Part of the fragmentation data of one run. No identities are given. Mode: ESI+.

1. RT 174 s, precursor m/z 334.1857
mz,intensity
91.8663,9
91.8719,15
91.8928,10
91.8979,14
91.9229,10
128.1710,12
137.0594,100
143.0410,14
145.0496,8
155.0699,28
173.0813,11
191.7787,13
211.0943,12
239.0909,43
257.1014,72
262.7686,16
307.6970,8
316.7335,8

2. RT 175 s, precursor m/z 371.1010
mz,intensity
91.8663,14
91.8921,11
91.8968,7
91.9177,7
128.1373,8
128.1591,10
128.1709,6
143.0301,14
156.9765,7
170.9491,8
191.8169,6
262.7708,8
283.8751,7
307.6760,11
341.3231,9
343.2065,13
348.8716,10
355.0690,100

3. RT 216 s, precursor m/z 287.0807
mz,intensity
68.9089,5
68.9134,6
68.9205,7
68.9245,6
68.9287,10
68.9418,8
68.9451,5
68.9515,7
68.9563,8
68.9617,6
68.9712,6
68.9781,5
68.9881,6
69.0042,4
69.0159,5
143.0320,6
177.0670,100
262.7688,6

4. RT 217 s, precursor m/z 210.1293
mz,intensity
68.9167,2
68.9180,2
68.9307,4
68.9339,3
68.9377,2
68.9425,3
68.9478,3
68.9671,3
68.9711,2
68.9919,2
69.0089,2
91.8660,2
151.0854,3
191.0888,26
192.0951,100
193.1014,48

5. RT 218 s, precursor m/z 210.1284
mz,intensity
191.0890,28
192.0953,100
193.1015,49

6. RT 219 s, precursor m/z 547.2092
mz,intensity
143.0402,11
168.1747,5
191.7758,9
192.0948,16
210.1277,26
245.2372,5
262.7722,13
288.3209,5
307.6947,9
316.8051,7
320.9230,6
338.0866,100
341.3806,17
341.4229,34
343.2121,14
348.9152,7
353.2248,6
467.1502,26

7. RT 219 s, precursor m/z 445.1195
mz,intensity
143.0307,12
168.1747,6
191.8213,6
205.8095,5
262.7725,12
271.7802,5
307.6736,9
316.6692,5
316.8329,8
341.0142,10
341.2764,7
341.3444,8
341.3911,38
343.2139,13
348.9253,7
359.0326,6
421.1262,6
429.0881,100

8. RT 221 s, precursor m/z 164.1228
mz,intensity
68.9262,4
68.9289,6
68.9521,5
68.9570,6
68.9595,4
68.9708,4
68.9863,4
69.0007,5
69.0172,4
70.9212,4
122.0900,3
133.0837,7
134.0900,12
136.1055,80
137.1118,100
143.0229,3
145.0838,11
146.0901,14

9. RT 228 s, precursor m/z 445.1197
mz,intensity
128.1393,7
128.1525,6
128.1691,11
143.0341,12
168.1766,8
173.0698,6
191.7897,6
211.8029,8
262.7722,12
307.6788,10
316.7474,6
341.0169,11
343.2163,11
348.9219,12
353.2033,7
357.0537,13
396.3755,6
429.0879,100

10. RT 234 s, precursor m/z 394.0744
mz,intensity
128.1596,7
128.1687,10
143.0327,15
156.9780,8
177.0596,8
191.7684,23
211.0705,9
218.0419,100
250.2834,9
262.7681,14
283.1875,7
307.6774,9
316.8031,8
341.2965,11
341.4083,50
343.2097,15
348.9165,9
353.2053,7

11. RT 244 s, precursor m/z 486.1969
mz,intensity
128.1135,5
128.1413,4
128.1550,9
143.0248,10
156.9712,5
237.9635,4
262.7673,9
310.1644,100
341.3911,6
343.2033,9
348.9281,5
353.1821,5
433.4799,4
467.1395,16
467.4474,4
468.1835,5
474.9297,7
477.4568,4

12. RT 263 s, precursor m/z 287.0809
mz,intensity
68.8869,7
68.8922,8
68.8985,15
68.9022,11
68.9087,11
68.9165,10
68.9212,13
68.9362,11
68.9433,9
68.9526,7
68.9552,8
68.9728,9
68.9895,8
70.9212,8
91.8615,9
128.1115,8
128.1432,10
177.0671,100

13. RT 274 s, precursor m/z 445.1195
mz,intensity
128.1464,13
128.1569,10
143.0310,18
168.1716,8
173.0673,8
211.0889,8
262.7682,15
262.8290,10
291.0527,6
315.2486,7
316.6984,7
341.0147,15
341.4171,7
343.2083,14
343.3093,7
348.9453,9
353.1948,10
429.0877,100

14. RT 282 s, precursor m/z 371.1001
mz,intensity
91.8621,9
91.8710,10
91.8815,10
128.1220,8
128.1393,16
128.1614,11
143.0299,21
156.9762,10
262.7647,18
279.7417,8
307.6736,16
341.3268,10
341.3795,15
343.2005,17
348.8904,9
355.0691,100
368.4433,7

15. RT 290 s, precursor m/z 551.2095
mz,intensity
143.0224,6
170.9626,4
262.7659,8
287.0997,100
311.1238,7
328.1504,10
329.1319,7
343.2032,8
361.1401,6
379.1529,9
415.1480,6
446.1889,16
467.1366,15
474.8871,7
489.1952,13
507.2068,21
533.1880,19
534.1747,9

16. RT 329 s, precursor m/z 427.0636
mz,intensity
128.1510,6
128.1631,9
141.8990,4
143.0268,8
170.9692,5
173.0614,12
199.0231,4
251.0311,100
262.7368,7
262.7683,4
262.7923,6
316.8751,6
340.9757,4
341.3356,4
343.2107,7
348.9181,5
353.1847,14
408.2711,4

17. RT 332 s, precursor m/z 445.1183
mz,intensity
128.1148,11
128.1246,6
128.1483,7
128.1552,14
128.1654,8
143.0226,16
156.9693,7
173.0566,6
262.7771,16
316.6560,9
341.0185,11
341.3810,9
343.2167,15
348.9372,10
429.0876,100
433.8051,6

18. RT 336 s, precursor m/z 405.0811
mz,intensity
113.1430,6
128.1082,8
128.1392,11
128.1478,13
143.0220,15
156.9678,8
173.9520,6
177.0282,8
202.1194,6
229.0491,100
229.9948,6
249.9816,7
262.7735,14
273.8918,6
316.3836,6
316.7086,9
343.2162,13
353.1746,10

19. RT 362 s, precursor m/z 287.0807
mz,intensity
68.9072,8
68.9103,9
68.9217,10
68.9259,12
68.9343,12
68.9514,7
68.9554,7
68.9586,12
68.9680,6
68.9876,7
69.0046,7
69.0118,5
69.0211,6
91.8804,8
128.1603,7
143.0276,6
177.0670,100
262.7848,6

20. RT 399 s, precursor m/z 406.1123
mz,intensity
128.0317,5
128.0423,4
128.0529,5
128.0852,3
128.0950,3
128.1052,6
143.0363,7
191.2375,7
191.7719,8
213.0549,8
262.7724,5
307.6869,4
316.2806,5
316.3891,4
341.3819,4
343.2123,6
353.2124,3
389.0856,100

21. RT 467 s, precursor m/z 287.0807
mz,intensity
68.8899,11
68.9006,6
68.9082,6
68.9137,13
68.9177,9
68.9281,5
68.9306,6
68.9360,5
68.9465,9
68.9610,7
68.9776,6
128.0847,4
128.1271,7
128.1388,4
143.0318,8
156.9790,4
177.0669,100
262.7779,6

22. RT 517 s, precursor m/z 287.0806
mz,intensity
68.8806,9
68.9024,10
68.9088,9
68.9149,6
68.9253,5
68.9322,5
68.9384,6
68.9489,7
68.9545,5
68.9711,6
70.9214,5
76.9162,5
128.0655,6
128.1112,5
128.1306,4
143.0257,6
173.0613,8
177.0671,100

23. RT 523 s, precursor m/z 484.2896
mz,intensity
128.0533,9
128.0597,9
128.0730,9
128.1173,12
143.0355,14
191.7704,15
255.2100,71
262.7751,10
273.2209,95
291.2315,58
307.6869,8
341.6668,8
343.2182,11
348.9139,9
431.2418,100
449.2547,10
467.1532,25
474.9094,13

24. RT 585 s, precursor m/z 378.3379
mz,intensity
128.0479,9
128.0769,9
128.0878,8
128.1096,8
128.1201,8
128.1348,11
143.0302,15
170.9601,8
211.2050,18
212.2090,14
262.7812,11
307.6737,8
313.2369,69
315.2434,28
316.2451,100
316.3418,8
343.2226,14
348.8970,8

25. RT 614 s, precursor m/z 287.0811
mz,intensity
68.8798,19
68.8825,17
68.8917,12
68.8985,20
68.9045,12
68.9179,18
68.9198,15
68.9347,15
70.9211,17
128.0205,16
128.0437,13
128.1067,17
143.0177,17
173.0508,22
177.0670,100
191.2188,16
191.2412,16
262.7840,14

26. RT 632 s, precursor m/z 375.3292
mz,intensity
114.0168,6
128.0670,12
128.1096,9
128.1249,7
128.1640,9
143.0408,9
156.9876,5
170.9624,5
191.7783,13
191.8025,6
211.2050,23
262.7811,9
307.6952,8
313.2370,100
316.3440,6
341.4168,10
343.2255,7
348.9019,6

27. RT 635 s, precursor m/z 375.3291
mz,intensity
128.0697,6
128.1218,9
128.1382,7
128.1626,8
143.0427,7
143.0620,5
211.2052,19
262.7750,10
282.8610,6
307.6915,6
307.7194,5
313.2366,100
316.3407,6
316.3800,6
343.2223,10
348.8999,6
353.2110,6
353.2945,6

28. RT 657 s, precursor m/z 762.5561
mz,intensity
262.7721,13
307.6684,8
316.3392,6
341.7010,6
343.2125,12
348.9101,8
353.1885,6
387.6762,5
419.2540,6
443.2767,5
467.1523,22
474.9057,11
572.1098,26
591.3564,6
672.6948,24
683.8626,6
737.5787,6
745.5291,100

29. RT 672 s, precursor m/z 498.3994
mz,intensity
128.0089,5
128.0298,6
128.0550,8
128.0999,8
128.1196,4
128.1528,7
143.0220,8
168.1747,4
191.2075,5
191.2269,4
262.7767,8
327.2026,5
343.2174,8
353.1749,5
467.0986,4
467.1522,16
474.9248,8
481.3725,100

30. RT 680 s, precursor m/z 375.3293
mz,intensity
128.0244,12
128.0552,10
128.0650,11
128.0869,8
128.0986,7
128.1185,9
128.1667,7
143.0317,14
156.9788,6
168.1768,8
191.2364,13
211.2052,24
262.7767,14
307.6786,8
313.2367,100
316.2382,9
343.2130,16
348.9073,9

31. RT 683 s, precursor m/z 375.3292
mz,intensity
128.0327,11
128.0431,10
128.0649,7
128.0752,12
128.0873,6
128.0968,8
128.1099,8
128.1298,9
128.1479,8
143.0254,9
156.9706,7
191.2346,10
211.2057,20
262.7808,14
313.2372,100
316.2630,9
341.6906,7
343.2235,14

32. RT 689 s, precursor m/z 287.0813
mz,intensity
68.8853,14
68.8930,18
68.8962,20
68.9021,12
68.9096,13
68.9171,15
68.9231,17
68.9340,15
68.9402,11
70.9211,15
128.0142,11
128.0293,14
128.0904,14
128.1375,15
143.0254,12
177.0671,100
191.2398,17
262.7697,11

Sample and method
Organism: Homo sapiens
Mass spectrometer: LTQ Orbitrap
Time: 240 min
Treatment: blueberry (Vaccinium corymbosum) supplement
Material: urine
Method: positive ionization, DDA, LTQ Orbitrap
Data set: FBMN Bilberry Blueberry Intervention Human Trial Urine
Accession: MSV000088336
